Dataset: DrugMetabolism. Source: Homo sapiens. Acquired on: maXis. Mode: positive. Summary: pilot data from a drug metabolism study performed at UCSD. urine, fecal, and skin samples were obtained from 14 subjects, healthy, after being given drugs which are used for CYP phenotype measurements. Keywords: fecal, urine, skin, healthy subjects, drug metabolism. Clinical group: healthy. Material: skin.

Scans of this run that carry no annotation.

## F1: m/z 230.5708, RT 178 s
105.0291 999
197.0094 320
215.0218 278
149.0568 237
225.0636 183
160.9892 166
179.0019 140
207.0529 138
163.0251 128
181.0368 122
145.0129 98
150.0592 91
180.0067 50
133.1017 47

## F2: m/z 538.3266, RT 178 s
133.0821 999
89.0548 676
177.1103 580
221.1400 320
102.0636 243
155.0981 228
178.1133 176
146.0902 150
535.2894 147
230.0712 124
265.1626 122
536.3162 117
199.1230 106
124.0781 93

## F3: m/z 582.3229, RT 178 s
582.3235 999
579.3158 67
579.8190 46
579.8398 44
133.0840 39
580.3156 27
89.0549 23
571.8311 21
188.0997 20
571.3267 19
232.1280 16
144.0734 15
580.3548 15
166.0893 14

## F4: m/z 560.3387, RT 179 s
133.0828 999
177.1109 797
89.0548 471
221.1392 297
199.1235 277
155.0954 176
124.0788 161
351.1775 159
243.1515 135
265.1635 115
557.2993 106
102.0644 95
131.0680 95
351.2103 84

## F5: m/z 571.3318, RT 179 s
133.0832 999
166.0892 643
89.0544 632
177.1088 561
188.1013 478
144.0733 475
184.0710 448
232.1304 431
210.1146 350
365.1360 340
571.3241 281
254.1421 216
276.1546 213
221.1379 197

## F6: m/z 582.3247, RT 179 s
582.3226 999
133.0826 300
177.1103 198
89.0551 183
221.1388 108
155.0969 82
199.1256 81
580.3427 58
579.3201 55
579.8267 50
571.3323 50
265.1620 46
134.0851 44
146.0916 36

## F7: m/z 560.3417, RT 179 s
133.0824 999
89.0556 852
177.1115 670
221.1386 584
337.1030 488
199.1261 440
351.1830 250
124.0781 220
155.0982 220
351.2185 187
80.0491 170
102.0639 164
557.3044 153
233.0798 146

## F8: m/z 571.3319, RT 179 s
133.0819 999
188.1013 805
365.1371 781
177.1090 729
184.0713 500
166.0888 486
89.0533 477
210.1162 463
569.3187 378
144.0732 371
232.1286 308
254.1391 283
87.0387 257
221.1329 245

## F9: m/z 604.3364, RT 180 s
604.3364 999
89.0542 65
601.8557 65
133.0831 64
177.1115 47
602.3524 44
601.3239 38
593.3414 33
188.1025 27
199.1243 20
166.0911 19
221.1383 19
155.0983 17
335.1861 16

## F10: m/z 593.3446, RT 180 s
89.0547 999
177.1096 813
133.0823 724
166.0885 710
188.1017 554
144.0717 429
337.1065 399
593.3521 357
221.1360 321
210.1153 319
590.3122 307
283.1692 289
421.1542 277
254.1415 273

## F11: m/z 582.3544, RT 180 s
133.0829 999
177.1116 404
89.0549 402
155.0977 343
221.1352 322
124.0787 285
199.1235 229
87.0387 187
579.3105 176
337.1062 168
124.0357 167
268.0794 155
243.1544 143
146.0913 137

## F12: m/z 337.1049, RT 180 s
337.1053 999
335.1829 556
335.1443 87
145.0970 23
181.0520 21
231.0747 19
332.1717 19
137.0649 18
171.1082 17
197.1371 17
159.1094 16
187.0628 16
215.1832 16
245.0900 16

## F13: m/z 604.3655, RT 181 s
177.1103 999
133.0833 758
89.0557 569
199.1250 526
277.1059 383
221.1350 363
601.3181 241
124.0785 234
351.2216 201
602.3355 184
243.1483 176
155.0960 162
349.1954 154
146.0918 149

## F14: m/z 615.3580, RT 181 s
133.0827 999
177.1092 656
89.0557 647
232.1266 514
188.0992 485
283.1686 474
612.3334 474
144.0772 422
277.1056 398
210.1164 382
166.0891 376
613.2247 297
221.1362 236
265.1643 227

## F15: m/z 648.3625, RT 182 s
648.3630 999
337.1030 114
645.8762 101
646.3829 74
305.1356 46
637.3718 39
133.0833 36
89.0558 36
277.1020 28
637.8744 21
188.1003 21
177.1008 21
645.3430 21
166.0853 19

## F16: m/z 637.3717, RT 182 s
133.0822 999
634.3405 640
637.3696 603
210.1191 590
177.1107 561
188.1022 561
89.0558 422
221.1375 330
144.0764 294
634.8400 291
166.0893 260
277.1068 233
232.1282 231
633.8359 212

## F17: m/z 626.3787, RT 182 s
623.0316 999
624.0350 376
133.0815 201
89.0540 175
177.1112 118
221.1366 77
541.0048 71
622.0333 55
124.0769 46
155.0971 46
243.1467 43
102.0640 38
540.0012 32
624.3220 31

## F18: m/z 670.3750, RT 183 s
670.3732 999
667.8909 102
668.3973 98
133.0824 31
166.0919 29
667.3696 28
281.1405 23
273.1521 22
325.1139 19
493.2757 19
193.1217 18
659.8928 18
660.3950 18
355.1726 17

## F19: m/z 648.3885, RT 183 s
337.1044 999
177.1098 724
133.0814 611
221.1376 448
89.0539 439
265.1640 328
175.0997 249
146.0923 233
155.0975 233
243.1549 199
646.3524 199
305.1400 167
335.1842 165
338.1077 163

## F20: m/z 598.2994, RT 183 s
184.0720 999
598.2987 838
307.1724 155
185.0751 112
595.3428 95
349.1904 81
283.1667 77
596.3454 76
308.1735 49
337.1067 48
159.0774 42
595.3912 42
277.1761 41
281.1600 40

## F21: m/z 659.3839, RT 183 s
181.0484 999
133.0832 520
232.1298 419
188.1024 377
343.1062 350
655.8497 350
144.0757 311
166.0864 276
659.3745 271
89.0559 259
276.1566 257
210.1090 234
177.1110 190
347.1842 170

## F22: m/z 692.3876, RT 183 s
692.3870 999
689.9113 120
690.4070 75
89.0553 41
681.8959 35
689.3798 34
351.2134 27
83.0448 25
681.3951 25
177.1087 20
210.1165 20
379.1700 20
144.0725 19
133.0878 18

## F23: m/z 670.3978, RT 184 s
89.0553 999
177.1092 841
133.0857 741
265.1639 509
668.3955 390
667.3661 325
325.2016 322
124.0784 293
219.1342 264
93.0681 251
411.2496 245
243.1435 229
167.1041 226
347.2010 222

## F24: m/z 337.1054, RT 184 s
337.1046 999
335.1815 130
321.1678 21
251.1242 20
319.1607 19
330.1784 17
205.0813 16
335.1393 16
99.0373 15
191.1459 15
208.0736 15
137.0582 15
229.1274 15
321.2108 15

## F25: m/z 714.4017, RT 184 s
714.4015 999
711.9196 128
712.4241 91
711.3900 42
188.1012 42
83.0441 33
144.0720 33
703.4159 29
351.2087 25
371.1065 24
593.3483 22
276.1560 21
95.0463 19
181.0965 19

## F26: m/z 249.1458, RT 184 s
249.1458 999
149.0906 40
173.0794 39
215.0182 39
176.0763 36
184.0544 34
83.0816 32
228.0860 32
119.0715 31
123.0786 31
199.0559 30
85.0557 28
98.0950 28
106.0335 28

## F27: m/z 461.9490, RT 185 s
133.0831 999
177.1105 669
89.0554 662
124.0795 460
102.0634 370
80.0488 368
233.0780 328
155.0949 298
221.1347 278
87.0398 198
249.1461 156
459.2611 139
459.2074 135
137.0649 123

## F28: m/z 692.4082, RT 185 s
133.0833 999
689.9028 742
177.1150 468
379.2162 418
199.1248 401
689.3734 391
351.2093 387
83.0434 342
166.0886 338
79.0500 315
89.0557 302
243.1519 288
365.2255 283
690.4161 283

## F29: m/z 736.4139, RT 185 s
736.4155 999
733.9321 89
734.4412 65
725.9173 35
387.2391 31
725.4222 30
177.1086 29
391.2119 29
89.0544 26
455.2761 26
733.3843 26
167.1084 25
188.0955 25
326.2004 23

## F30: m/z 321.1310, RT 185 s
321.1305 999
319.1162 168
319.1504 62
201.0971 20
267.0913 15
85.0632 15
289.1635 14
181.0840 14
242.1716 14
188.0826 11
83.0466 11
101.0455 11
197.0661 11
221.1068 11

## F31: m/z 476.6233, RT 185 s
177.1113 999
89.0546 960
133.0848 891
155.0961 776
87.0392 451
80.0485 384
146.0920 377
233.0798 302
102.0635 287
199.1214 269
283.1758 246
124.0764 233
267.1570 230
221.1398 215

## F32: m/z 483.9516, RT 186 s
133.0821 999
481.2723 696
482.2594 681
89.0559 498
155.0967 346
277.1414 335
188.1005 323
232.1302 289
481.9157 283
144.0737 243
177.1131 243
441.1556 229
166.0883 203
349.1833 200

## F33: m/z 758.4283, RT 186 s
758.4263 999
337.1046 141
756.4549 117
755.4286 85
247.1287 46
131.0829 45
755.9635 44
755.9332 43
159.0776 40
221.1395 39
289.1779 39
505.3025 39
332.2058 39
195.1052 38

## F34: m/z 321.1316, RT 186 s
321.1315 999
319.1128 130
319.1502 127
247.0838 89
319.1879 75
241.1289 51
165.0893 46
305.1730 43
95.0219 41
233.0665 40
123.0364 35
133.0501 32
195.0363 32
249.0391 32

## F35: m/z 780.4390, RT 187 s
780.4381 999
133.0805 258
437.2579 156
123.0754 139
297.1889 123
169.0895 121
453.2576 116
185.1229 111
755.4427 111
637.3818 109
778.4609 109
777.9688 107
115.0728 103
219.1477 95

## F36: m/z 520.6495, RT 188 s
133.0832 999
89.0538 578
177.1113 509
155.0969 299
124.0781 252
146.0910 239
221.1367 219
199.1252 179
102.0617 133
80.0495 132
117.0886 124
166.0893 97
518.2788 81
188.1002 80

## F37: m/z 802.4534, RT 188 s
802.4502 999
131.0824 326
81.0286 249
411.2649 236
219.1346 234
133.0983 226
95.0812 208
169.0847 208
449.2533 208
351.2066 187
764.8055 187
375.2367 185
211.1332 182
211.0938 180

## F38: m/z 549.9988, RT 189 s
337.1051 999
133.0834 696
89.0560 419
155.0966 288
338.1092 252
177.1107 239
265.1444 224
221.1378 215
233.0755 198
102.0624 155
124.0782 143
547.2833 119
199.1271 116
146.0932 97

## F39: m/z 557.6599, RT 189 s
133.0830 999
89.0550 610
177.1086 527
555.3096 463
349.2016 427
555.9774 318
210.1132 286
337.1020 283
347.1886 280
199.1243 267
164.1117 235
188.1008 225
102.0632 222
144.0715 215

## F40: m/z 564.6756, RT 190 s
133.0835 999
177.1105 912
89.0548 773
337.1033 564
155.0956 475
146.0886 260
562.2936 244
199.1235 202
221.1398 191
124.0737 173
131.0666 154
265.1632 152
243.1496 141
337.2017 140

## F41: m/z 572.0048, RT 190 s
177.1091 999
89.0553 964
133.0804 826
232.1290 666
570.3243 657
210.1156 570
166.0905 502
569.2839 458
365.1363 454
188.1032 436
569.3151 415
155.0977 372
221.1391 355
233.0779 346

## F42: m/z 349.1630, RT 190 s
349.1618 999
347.1889 29
347.1436 18
207.0965 17
195.0935 11
153.0864 9
123.0767 9
233.0804 9
113.0553 9
229.1019 9
275.1952 9
261.1067 7
109.0598 7
291.1598 7

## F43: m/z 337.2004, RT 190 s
337.1990 999
335.1812 125
335.1474 25
265.1364 17
319.1919 15
219.0972 14
321.1688 13
320.1897 12
163.1105 11
155.1076 11
269.1071 10
228.1155 10
315.0382 10
99.0388 9

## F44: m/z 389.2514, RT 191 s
389.2512 999
387.2352 34
163.0708 24
351.2167 21
203.1443 20
315.2288 18
344.1425 18
352.2243 17
387.1739 17
279.1559 17
337.1093 17
335.2414 16
373.1990 14
174.1281 14

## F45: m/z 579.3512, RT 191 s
133.0830 999
579.3477 901
89.0545 657
199.1240 517
177.1122 472
577.3265 424
188.1046 393
155.0963 322
124.0746 264
243.1506 264
221.1389 248
577.2566 216
247.1303 206
267.1558 206

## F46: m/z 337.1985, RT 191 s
337.1978 999
335.1834 172
191.0961 27
291.1374 23
197.1085 18
227.1369 17
235.1417 16
242.1191 16
253.1543 15
97.0641 15
317.1122 15
99.0760 14
147.0413 14
123.0407 14

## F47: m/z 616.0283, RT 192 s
133.0824 999
89.0577 989
166.0889 834
177.1104 669
351.2163 592
614.3490 494
614.0040 463
188.1014 407
210.1118 407
87.0388 402
102.0645 396
540.0042 376
294.1497 365
558.0133 345

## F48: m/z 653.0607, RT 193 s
337.1050 999
133.0826 361
221.1363 288
651.3474 278
177.1073 247
155.0956 153
89.0568 117
199.1234 117
338.1072 111
339.1233 105
351.2072 94
321.1859 77
650.3633 76
102.0638 67

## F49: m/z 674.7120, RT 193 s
674.7172 999
89.0539 549
335.1794 380
349.2031 369
133.0784 363
365.1368 316
146.0932 311
351.2185 311
672.6967 272
337.1056 269
221.1343 250
210.1167 241
365.2270 239
243.1481 233

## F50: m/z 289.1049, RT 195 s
289.1045 999
287.1898 72
179.1088 68
200.1025 65
161.0585 56
213.0865 55
95.0439 51
241.1477 49
193.0978 48
234.2036 48
196.1302 46
231.1263 46
107.0767 43
167.1053 42

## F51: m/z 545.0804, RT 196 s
337.1049 999
133.0822 682
177.1100 425
335.1870 233
124.0781 224
80.0491 178
146.0928 164
233.0750 164
102.0635 155
89.0527 150
338.1070 143
199.1222 139
155.0965 125
221.1349 118

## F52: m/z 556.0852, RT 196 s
133.0824 999
177.1111 562
89.0553 491
102.0634 411
124.0797 325
553.3293 325
221.1421 296
146.0894 242
155.0972 242
166.0895 233
554.3423 208
553.2952 176
554.2932 165
134.0874 139

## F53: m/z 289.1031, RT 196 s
289.1067 999
107.0787 137
124.0822 109
196.0845 109
224.1067 105
182.0455 102
197.0145 102
251.1452 102
103.0322 99
204.9500 93
97.0952 89
227.1344 89
147.0452 83
147.1131 83

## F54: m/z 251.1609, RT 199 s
251.1608 999
244.1209 102
235.1406 87
149.0580 85
229.0887 78
233.1551 65
220.0686 63
151.0725 61
212.0741 57
179.0697 56
238.0924 56
168.0526 54
200.9815 54
232.1347 52

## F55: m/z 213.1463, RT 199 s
213.1445 999
149.0599 129
154.1283 101
150.0606 82
125.1082 73
95.0454 69
201.0958 69
134.1067 64
154.0514 64
120.0888 58
202.1015 56
192.0894 54
117.0322 52
157.1272 45

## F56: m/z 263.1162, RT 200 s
261.1092 999
263.1160 282
105.0301 41
139.0364 26
167.0633 21

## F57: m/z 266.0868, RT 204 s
105.0291 999
253.0175 977
163.0718 579
200.9825 479
155.1053 230
95.0432 144
99.0774 136
127.1102 136
164.0745 130
191.0605 127
235.0076 119
266.0850 116
183.9753 113
249.1483 113

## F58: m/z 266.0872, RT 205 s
253.0175 999
105.0293 569
163.0735 400
212.9866 184
182.9747 164
235.0015 157
255.0245 147
200.9832 141
251.0183 134
241.0151 100
117.0882 94
254.0196 90
209.0281 79
81.0306 77

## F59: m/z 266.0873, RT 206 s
253.0147 999
105.0295 758
163.0737 556
230.9956 269
254.0191 264
209.0265 243
106.0318 216
207.0312 180
212.9852 172
211.9769 164
81.0273 145
266.0847 143
200.9807 126
182.9740 124

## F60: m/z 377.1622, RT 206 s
258.1012 999
197.0809 57
259.1033 55
295.0865 48
206.0870 27
